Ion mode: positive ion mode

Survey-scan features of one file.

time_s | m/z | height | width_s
570 | 209.200 | 2.4e4 | 1
570 | 284.292 | 2.3e4 | 2
570 | 332.329 | 1.6e4 | 1
570 | 338.343 | 1.6e4 | 2
570 | 140.999 | 1.1e4 | 2
570 | 310.309 | 9.9e3 | 2
570 | 280.097 | 9.6e3 | 2
570 | 167.992 | 7.8e3 | 2
570 | 100.112 | 5.5e3 | 9
571 | 359.238 | 5.7e3 | 6
572 | 229.139 | 8.9e3 | 17
573 | 581.365 | 6.3e3 | 43
577 | 229.142 | 9.5e3 | 7
578 | 220.023 | 6.0e3 | 12
580 | 488.355 | 5.5e3 | 12
581 | 220.026 | 5.9e3 | 8
583 | 220.023 | 5.4e3 | 3
584 | 217.104 | 1.3e4 | 26
584 | 429.371 | 9.1e3 | 6
584 | 229.139 | 8.8e3 | 5
586 | 229.142 | 8.7e3 | 9
586 | 405.256 | 1.1e4 | 3
588 | 217.107 | 1.3e4 | 3
592 | 415.355 | 7.8e3 | 5
592 | 416.363 | 1.3e4 | 6
593 | 431.351 | 5.2e3 | 5
593 | 453.333 | 5.5e3 | 4
595 | 220.026 | 5.6e3 | 3
596 | 441.235 | 5.7e3 | 13
598 | 229.139 | 9.4e3 | 9
598 | 441.242 | 5.5e3 | 2
600 | 140.998 | 9.6e3 | 3
600 | 338.340 | 9.4e3 | 1
601 | 217.104 | 1.5e4 | 15
601 | 166.106 | 1.0e4 | 52
601 | 236.070 | 6.0e3 | 3
601 | 581.363 | 6.7e3 | 16
601 | 361.233 | 6.4e3 | 27
602 | 220.026 | 6.0e3 | 5
602 | 217.107 | 1.5e4 | 2
603 | 441.235 | 6.3e3 | 24
604 | 217.104 | 1.6e4 | 4
608 | 217.107 | 1.5e4 | 2
608 | 558.485 | 6.5e3 | 5
608 | 220.023 | 6.2e3 | 4
609 | 236.070 | 6.3e3 | 9
610 | 441.241 | 5.3e3 | 3
611 | 445.365 | 8.1e3 | 6
613 | 220.023 | 5.8e3 | 5
614 | 405.261 | 1.4e4 | 60
614 | 123.091 | 1.6e4 | 144
614 | 581.364 | 7.4e3 | 11
615 | 220.026 | 5.4e3 | 4
618 | 236.073 | 5.5e3 | 4
621 | 217.107 | 1.3e4 | 4
624 | 236.070 | 6.8e3 | 13
628 | 220.023 | 6.2e3 | 14
630 | 284.294 | 1.7e4 | 2
630 | 312.325 | 9.9e3 | 3
630 | 338.340 | 9.5e3 | 2
630 | 167.991 | 6.6e3 | 2
630 | 316.927 | 6.6e3 | 2
631 | 111.091 | 2.1e4 | 4
631 | 138.103 | 1.5e4 | 7
631 | 150.102 | 9.3e3 | 8
631 | 149.082 | 6.2e3 | 116
631 | 109.075 | 8.2e3 | 143
631 | 97.076 | 1.3e4 | 4
632 | 125.085 | 3.6e4 | 141
634 | 185.114 | 1.1e4 | 6
634 | 301.074 | 8.4e3 | 3
634 | 326.877 | 7.5e3 | 3
635 | 106.059 | 3.1e4 | 2
635 | 361.234 | 2.5e4 | 3
635 | 359.239 | 2.0e4 | 3
635 | 145.265 | 1.7e4 | 1
635 | 149.931 | 1.5e4 | 2
635 | 121.966 | 1.5e4 | 2
635 | 236.070 | 1.5e4 | 2
635 | 425.217 | 6.5e3 | 3
635 | 488.356 | 6.4e3 | 5
635 | 118.123 | 4.1e4 | 6
635 | 441.237 | 3.8e4 | 3
635 | 669.414 | 2.5e4 | 2
635 | 166.107 | 2.1e4 | 6
635 | 229.141 | 1.6e4 | 4
635 | 531.205 | 1.2e4 | 2
635 | 189.113 | 1.1e4 | 6
635 | 532.381 | 1.1e4 | 4
635 | 879.736 | 9.9e3 | 3
635 | 218.148 | 9.9e3 | 2
635 | 447.901 | 7.9e3 | 2
635 | 204.124 | 7.3e3 | 3
635 | 123.965 | 7.2e3 | 2
635 | 162.102 | 6.5e3 | 17
635 | 177.113 | 6.4e3 | 6
635 | 100.112 | 6.1e3 | 6
635 | 661.537 | 5.7e3 | 2
635 | 610.184 | 5.6e3 | 2
635 | 158.965 | 3.7e4 | 3
635 | 217.104 | 2.4e4 | 2
635 | 148.088 | 1.8e4 | 3
635 | 576.409 | 1.2e4 | 3
635 | 713.444 | 1.2e4 | 2
635 | 620.435 | 1.0e4 | 3
635 | 207.125 | 6.6e3 | 2
636 | 900.566 | 4.2e4 | 1
636 | 309.089 | 1.4e4 | 2
636 | 473.261 | 5.2e3 | 2
636 | 830.561 | 4.2e4 | 3
636 | 822.526 | 3.4e4 | 2
636 | 816.584 | 2.9e4 | 2
636 | 860.602 | 2.6e4 | 2
636 | 393.210 | 2.3e4 | 1
636 | 964.529 | 2.1e4 | 1
636 | 828.538 | 1.3e4 | 2
636 | 344.301 | 1.1e4 | 2
636 | 858.587 | 1.1e4 | 2
636 | 861.621 | 1.0e4 | 2
636 | 721.476 | 9.1e3 | 2
636 | 761.083 | 4.1e4 | 2
636 | 836.609 | 4.0e4 | 2
636 | 718.577 | 4.0e4 | 2
636 | 474.832 | 3.7e4 | 1
636 | 198.940 | 3.6e4 | 2
636 | 786.883 | 3.1e4 | 1
636 | 791.558 | 2.9e4 | 2
636 | 494.810 | 2.9e4 | 2
636 | 758.847 | 2.6e4 | 2
636 | 870.550 | 2.5e4 | 2
636 | 779.056 | 2.3e4 | 2
636 | 818.596 | 2.3e4 | 2
636 | 771.555 | 1.7e4 | 2
636 | 825.537 | 1.5e4 | 2
636 | 764.551 | 1.5e4 | 2
636 | 728.555 | 1.4e4 | 2
636 | 362.884 | 1.3e4 | 1
636 | 544.340 | 1.3e4 | 2
636 | 974.485 | 9.3e3 | 1
636 | 223.987 | 9.0e3 | 2
636 | 773.506 | 8.0e3 | 2
636 | 530.222 | 5.7e3 | 2
636 | 838.625 | 4.1e4 | 2
636 | 362.236 | 4.1e4 | 2
636 | 232.927 | 4.0e4 | 2
636 | 424.778 | 3.8e4 | 2
636 | 386.762 | 3.7e4 | 2
636 | 319.192 | 3.6e4 | 2
636 | 750.538 | 3.6e4 | 2
636 | 793.067 | 3.5e4 | 1
636 | 763.608 | 3.5e4 | 2
636 | 603.531 | 3.2e4 | 2
636 | 404.788 | 2.7e4 | 2
636 | 410.761 | 2.7e4 | 2
636 | 426.318 | 2.6e4 | 2
636 | 405.790 | 2.5e4 | 2
636 | 767.554 | 2.5e4 | 2
636 | 700.524 | 2.5e4 | 2
636 | 343.193 | 2.1e4 | 2
636 | 731.597 | 2.1e4 | 2
636 | 339.218 | 2.1e4 | 2
636 | 336.220 | 2.0e4 | 2
636 | 548.406 | 1.9e4 | 2
636 | 702.542 | 1.8e4 | 2
636 | 717.589 | 1.7e4 | 2
636 | 736.589 | 1.7e4 | 2
636 | 753.543 | 1.6e4 | 2
636 | 742.535 | 1.6e4 | 2
636 | 475.213 | 1.5e4 | 2
636 | 529.733 | 1.5e4 | 2
636 | 456.758 | 1.5e4 | 2
636 | 605.548 | 1.4e4 | 3
636 | 794.079 | 1.3e4 | 2
636 | 503.207 | 1.3e4 | 2
636 | 218.911 | 1.3e4 | 2
636 | 416.779 | 1.3e4 | 2
636 | 490.815 | 1.3e4 | 3
636 | 689.557 | 1.3e4 | 2
636 | 776.560 | 1.3e4 | 2
636 | 346.259 | 1.2e4 | 2
636 | 406.792 | 1.2e4 | 2
636 | 423.771 | 1.2e4 | 2
636 | 701.537 | 1.2e4 | 2
636 | 385.281 | 1.1e4 | 2
636 | 404.268 | 9.7e3 | 2
636 | 464.243 | 9.2e3 | 2
636 | 391.271 | 9.1e3 | 2
636 | 868.520 | 9.1e3 | 2
636 | 601.511 | 8.7e3 | 2
636 | 767.050 | 8.7e3 | 1
636 | 856.563 | 8.5e3 | 2
636 | 384.791 | 7.5e3 | 2
636 | 738.530 | 6.8e3 | 2
636 | 414.795 | 6.6e3 | 2
636 | 370.753 | 6.5e3 | 2
636 | 532.373 | 6.4e3 | 2
636 | 611.537 | 5.8e3 | 2
636 | 576.506 | 5.5e3 | 2
636 | 729.587 | 5.4e3 | 2
637 | 271.916 | 4.2e4 | 2
637 | 247.891 | 3.3e4 | 2
637 | 392.285 | 2.8e4 | 2
637 | 577.517 | 2.7e4 | 3
637 | 100.957 | 2.6e4 | 3
637 | 627.529 | 2.3e4 | 3
637 | 395.759 | 2.1e4 | 2
637 | 407.757 | 1.7e4 | 3
637 | 860.618 | 1.7e4 | 2
637 | 385.756 | 1.7e4 | 2
637 | 143.981 | 1.6e4 | 2
637 | 489.230 | 1.5e4 | 2
637 | 408.778 | 1.5e4 | 2
637 | 381.742 | 1.4e4 | 2
637 | 639.275 | 1.3e4 | 2
637 | 294.832 | 1.3e4 | 2
637 | 361.272 | 1.1e4 | 2
637 | 476.305 | 1.0e4 | 3
637 | 295.192 | 9.2e3 | 2
637 | 399.975 | 8.7e3 | 2
637 | 575.506 | 8.5e3 | 2
637 | 601.521 | 7.6e3 | 3
637 | 730.586 | 7.6e3 | 2
637 | 451.740 | 7.0e3 | 2
637 | 462.827 | 6.9e3 | 2
637 | 434.308 | 6.8e3 | 2
637 | 327.206 | 6.6e3 | 5
637 | 485.734 | 6.5e3 | 3
637 | 394.745 | 5.9e3 | 2
637 | 625.515 | 5.7e3 | 3
637 | 599.498 | 5.4e3 | 2
637 | 124.956 | 2.3e4 | 4
637 | 299.888 | 1.6e4 | 4
637 | 408.772 | 1.6e4 | 3
637 | 167.987 | 1.2e4 | 3
637 | 331.843 | 1.1e4 | 10
637 | 303.882 | 9.5e3 | 8
637 | 284.924 | 5.9e3 | 1
637 | 163.991 | 2.1e4 | 3
637 | 472.733 | 1.0e4 | 2
637 | 481.240 | 9.2e3 | 3
637 | 173.929 | 8.1e3 | 10
637 | 217.107 | 5.6e3 | 3
637 | 325.868 | 5.6e3 | 10
638 | 943.400 | 1.8e4 | 1
638 | 108.961 | 7.0e3 | 8
638 | 90.507 | 2.7e4 | 6
638 | 186.957 | 1.4e4 | 6
638 | 369.348 | 1.2e4 | 3
638 | 91.505 | 1.2e4 | 4
638 | 99.513 | 1.1e4 | 5
638 | 261.888 | 8.5e3 | 4
638 | 245.914 | 7.3e3 | 4
638 | 69.994 | 5.8e3 | 5
638 | 204.889 | 5.5e3 | 4
638 | 81.522 | 3.4e4 | 8
638 | 131.929 | 3.0e4 | 3
638 | 225.911 | 2.9e4 | 3
638 | 174.954 | 2.6e4 | 3
638 | 115.963 | 2.0e4 | 6
638 | 133.928 | 1.3e4 | 3
638 | 165.113 | 1.1e4 | 5
638 | 238.943 | 1.1e4 | 3
638 | 163.097 | 1.1e4 | 6
638 | 197.915 | 1.0e4 | 3
638 | 61.008 | 1.0e4 | 9
638 | 156.985 | 8.3e3 | 6
638 | 231.141 | 7.7e3 | 5
638 | 259.892 | 6.4e3 | 10
638 | 189.112 | 5.4e3 | 4
638 | 209.938 | 5.2e3 | 3
639 | 241.884 | 2.5e4 | 3
639 | 111.983 | 2.2e4 | 18
639 | 247.167 | 2.1e4 | 4
639 | 184.002 | 2.0e4 | 9
639 | 118.065 | 1.5e4 | 11
639 | 258.887 | 1.1e4 | 2
639 | 149.080 | 8.3e3 | 2
639 | 243.922 | 6.9e3 | 5
639 | 101.951 | 6.3e3 | 7
639 | 254.915 | 6.2e3 | 2
639 | 117.958 | 6.2e3 | 6
639 | 201.975 | 5.4e3 | 3
639 | 125.082 | 1.3e4 | 6
639 | 127.967 | 9.0e3 | 5
639 | 231.904 | 7.9e3 | 2
639 | 89.507 | 3.8e4 | 21
639 | 68.994 | 1.2e4 | 19
639 | 149.956 | 8.7e3 | 7
639 | 154.004 | 6.0e3 | 12
640 | 278.891 | 1.2e4 | 4
640 | 169.977 | 3.5e4 | 25
641 | 112.956 | 3.0e4 | 13
641 | 123.040 | 1.8e4 | 15
641 | 392.815 | 1.4e4 | 8
641 | 156.041 | 7.5e3 | 9
641 | 189.961 | 5.6e3 | 6
641 | 219.899 | 3.5e4 | 11
641 | 82.014 | 8.7e3 | 14
641 | 73.532 | 5.5e3 | 10
641 | 248.897 | 7.0e3 | 4
641 | 56.966 | 5.2e3 | 15
642 | 244.946 | 5.7e3 | 6
642 | 260.925 | 2.5e4 | 11
642 | 167.013 | 2.4e4 | 17
642 | 236.942 | 1.0e4 | 5
642 | 272.936 | 9.6e3 | 5
642 | 176.971 | 9.3e3 | 17
642 | 237.907 | 7.6e3 | 6
642 | 276.895 | 9.7e3 | 5
642 | 257.975 | 5.3e3 | 8
642 | 171.992 | 1.8e4 | 19
642 | 215.924 | 5.2e3 | 6
643 | 297.872 | 1.1e4 | 13
643 | 148.976 | 7.9e3 | 14
643 | 89.941 | 5.6e3 | 14
643 | 347.818 | 9.4e3 | 19
643 | 208.943 | 3.5e4 | 14
644 | 236.939 | 1.2e4 | 10
647 | 261.898 | 6.3e3 | 7
648 | 248.897 | 6.4e3 | 4
648 | 302.929 | 8.5e3 | 6
648 | 218.974 | 1.4e4 | 22
648 | 177.950 | 1.3e4 | 49
650 | 307.905 | 5.7e3 | 61
650 | 155.988 | 5.3e3 | 3
651 | 199.976 | 5.4e3 | 23
651 | 236.073 | 5.3e3 | 2
652 | 276.895 | 1.1e4 | 30
652 | 98.513 | 9.1e3 | 22
653 | 247.891 | 6.2e3 | 7
653 | 271.916 | 2.4e4 | 35
653 | 234.946 | 8.8e3 | 14
653 | 261.898 | 5.5e3 | 2
653 | 114.966 | 1.3e4 | 39
654 | 277.867 | 5.3e3 | 2
654 | 318.898 | 1.0e4 | 23
655 | 145.956 | 6.1e3 | 16
655 | 236.942 | 9.6e3 | 3
655 | 334.871 | 7.6e3 | 21
655 | 261.898 | 6.2e3 | 5
657 | 259.892 | 1.0e4 | 8
657 | 323.877 | 5.8e3 | 11
658 | 287.889 | 2.4e4 | 24
658 | 155.990 | 5.4e3 | 8
659 | 234.949 | 7.6e3 | 5
660 | 247.894 | 5.2e3 | 3
660 | 316.052 | 3.2e4 | 2
660 | 198.939 | 1.9e4 | 2
660 | 77.036 | 1.2e4 | 2
660 | 131.083 | 1.1e4 | 1
660 | 231.905 | 9.6e3 | 6
660 | 142.082 | 1.4e4 | 23
660 | 200.995 | 1.3e4 | 31
660 | 236.939 | 9.6e3 | 25
660 | 323.877 | 5.8e3 | 11
661 | 236.942 | 9.0e3 | 8
662 | 219.899 | 6.6e3 | 10
662 | 155.988 | 5.6e3 | 3
663 | 259.892 | 9.0e3 | 9
663 | 236.070 | 2.0e4 | 2
664 | 142.964 | 1.4e4 | 5
664 | 234.946 | 6.7e3 | 14
665 | 305.900 | 5.8e3 | 29
666 | 298.045 | 5.7e3 | 5
666 | 258.887 | 7.9e3 | 9
666 | 260.925 | 5.6e3 | 3
667 | 219.896 | 6.4e3 | 4
668 | 273.955 | 1.1e4 | 3
668 | 142.973 | 1.4e4 | 4
669 | 248.900 | 5.8e3 | 19
669 | 260.922 | 5.2e3 | 6
673 | 259.892 | 5.6e3 | 4
675 | 219.899 | 5.9e3 | 6
679 | 219.899 | 5.3e3 | 16
679 | 273.951 | 1.3e4 | 2
687 | 236.942 | 7.4e3 | 3
688 | 232.930 | 6.0e3 | 2
690 | 241.978 | 3.8e4 | 2
690 | 316.052 | 3.7e4 | 1
690 | 88.951 | 3.0e4 | 1
690 | 77.037 | 2.0e4 | 1
690 | 198.939 | 1.8e4 | 1
690 | 273.951 | 1.5e4 | 3
690 | 231.907 | 1.2e4 | 6
690 | 350.832 | 1.1e4 | 2
691 | 290.946 | 7.0e3 | 11
692 | 230.893 | 1.0e4 | 3
695 | 236.939 | 7.1e3 | 8
696 | 137.986 | 5.7e3 | 5
696 | 232.930 | 5.7e3 | 2
700 | 232.930 | 5.5e3 | 1
702 | 232.930 | 5.8e3 | 2
703 | 257.975 | 5.7e3 | 2
707 | 257.975 | 5.7e3 | 3
709 | 273.955 | 1.4e4 | 4
711 | 236.942 | 6.1e3 | 3
711 | 273.951 | 1.3e4 | 2
711 | 232.927 | 5.8e3 | 3
713 | 231.907 | 5.5e3 | 8
717 | 232.927 | 5.8e3 | 3
717 | 271.920 | 5.6e3 | 3
